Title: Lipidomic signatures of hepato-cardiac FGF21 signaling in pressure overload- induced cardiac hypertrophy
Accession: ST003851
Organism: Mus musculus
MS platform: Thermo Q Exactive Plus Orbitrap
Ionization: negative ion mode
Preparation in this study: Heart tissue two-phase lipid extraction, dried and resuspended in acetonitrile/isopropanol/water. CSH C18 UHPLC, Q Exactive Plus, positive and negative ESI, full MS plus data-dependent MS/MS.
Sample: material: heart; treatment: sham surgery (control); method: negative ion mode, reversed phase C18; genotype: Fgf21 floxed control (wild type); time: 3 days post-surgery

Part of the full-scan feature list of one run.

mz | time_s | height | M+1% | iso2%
619.0420 | 488 | 7.1e4 | - | -
295.0013 | 488 | 6.3e4 | - | -
475.0221 | 488 | 6.3e4 | - | -
808.5506 | 489 | 1.6e5 | 38 | -
856.5991 | 489 | 1.4e5 | - | -
577.0319 | 489 | 7.7e4 | - | -
581.0441 | 489 | 7.0e4 | - | -
320.9982 | 489 | 6.9e4 | - | -
483.0092 | 489 | 6.9e4 | - | -
421.0124 | 489 | 6.8e4 | - | -
587.0358 | 489 | 6.3e4 | - | -
924.4724 | 489 | 2.6e5 | 69 | -
889.4532 | 489 | 1.2e5 | - | -
804.5672 | 489 | 9.2e4 | - | -
202.9929 | 489 | 8.7e4 | - | -
339.2004 | 489 | 8.5e4 | - | -
453.0189 | 489 | 7.3e4 | - | -
171.0188 | 489 | 6.7e4 | - | -
380.9999 | 489 | 6.5e4 | - | -
445.0319 | 489 | 6.5e4 | - | -
285.0006 | 489 | 6.3e4 | - | -
841.5205 | 490 | 9.0e4 | - | -
187.0965 | 490 | 7.9e4 | - | -
591.0479 | 490 | 7.2e4 | - | -
625.0500 | 490 | 7.0e4 | - | -
555.0295 | 490 | 6.8e4 | - | -
230.9881 | 490 | 6.8e4 | - | -
565.0320 | 490 | 6.2e4 | - | -
781.5028 | 491 | 1.6e5 | 53 | -
902.4648 | 491 | 9.4e4 | 67 | -
159.0650 | 491 | 6.7e4 | - | -
623.0169 | 491 | 6.7e4 | - | -
675.0297 | 491 | 6.5e4 | - | -
201.8581 | 492 | 2.6e5 | - | -
723.0484 | 492 | 6.9e4 | - | -
725.0448 | 492 | 6.8e4 | - | -
509.0446 | 492 | 6.6e4 | - | -
509.0243 | 492 | 6.3e4 | - | -
381.0200 | 492 | 6.2e4 | - | -
198.8635 | 493 | 1.5e5 | - | -
918.4209 | 493 | 1.1e5 | - | -
804.5470 | 493 | 9.8e4 | - | -
157.8997 | 493 | 9.6e4 | - | -
915.4210 | 493 | 9.2e4 | 72 | 91
559.0414 | 493 | 7.9e4 | - | -
763.5705 | 493 | 7.9e4 | - | -
369.0361 | 493 | 7.4e4 | - | -
331.0229 | 493 | 7.4e4 | - | -
535.0224 | 493 | 7.1e4 | - | -
599.0356 | 493 | 6.3e4 | - | -
573.0568 | 493 | 6.5e4 | - | -
234.9832 | 493 | 6.4e4 | - | -
593.0436 | 494 | 1.0e5 | - | -
495.0288 | 494 | 8.8e4 | - | -
363.0294 | 494 | 7.4e4 | - | -
902.4874 | 494 | 7.0e4 | - | -
451.0029 | 494 | 6.4e4 | - | -
201.8582 | 495 | 3.3e5 | - | -
840.5170 | 495 | 1.7e5 | - | -
734.5145 | 495 | 1.2e5 | 43 | -
816.5563 | 495 | 8.8e4 | - | -
202.8563 | 496 | 1.0e5 | - | -
189.0071 | 496 | 7.0e4 | - | -
307.0022 | 496 | 6.2e4 | - | -
259.9010 | 496 | 1.1e5 | - | -
293.1763 | 496 | 1.1e5 | - | -
911.4301 | 497 | 1.2e5 | 54 | 50
417.0173 | 497 | 7.2e4 | - | -
399.0271 | 497 | 6.6e4 | - | -
425.0260 | 497 | 6.3e4 | - | -
762.5661 | 498 | 1.1e5 | - | -
543.0467 | 498 | 7.4e4 | - | -
245.0040 | 498 | 6.8e4 | - | -
215.0130 | 498 | 6.5e4 | - | -
212.9102 | 498 | 2.3e5 | - | -
230.9871 | 498 | 7.3e4 | - | -
481.3330 | 498 | 6.8e4 | - | -
403.0217 | 498 | 6.7e4 | - | -
212.9974 | 499 | 1.1e5 | - | -
505.0120 | 499 | 7.7e4 | - | -
264.9909 | 499 | 7.4e4 | - | -
252.9905 | 499 | 6.4e4 | - | -
152.9957 | 500 | 9.5e4 | - | -
365.0247 | 500 | 8.2e4 | - | -
519.0270 | 500 | 7.5e4 | - | -
199.8502 | 500 | 7.0e4 | - | -
289.0118 | 500 | 6.7e4 | - | -
286.9963 | 500 | 6.3e4 | - | -
373.0111 | 500 | 1.4e5 | - | -
767.5335 | 500 | 1.4e5 | - | -
849.4584 | 500 | 1.1e5 | - | -
415.0217 | 500 | 9.4e4 | - | -
276.9916 | 500 | 7.3e4 | - | -
445.0121 | 500 | 7.0e4 | - | -
216.9924 | 500 | 6.5e4 | - | -
201.9399 | 500 | 6.4e4 | - | -
459.0280 | 500 | 6.3e4 | - | -
319.0026 | 501 | 8.2e4 | - | -
363.0095 | 501 | 7.1e4 | - | -
315.0079 | 501 | 6.7e4 | - | -
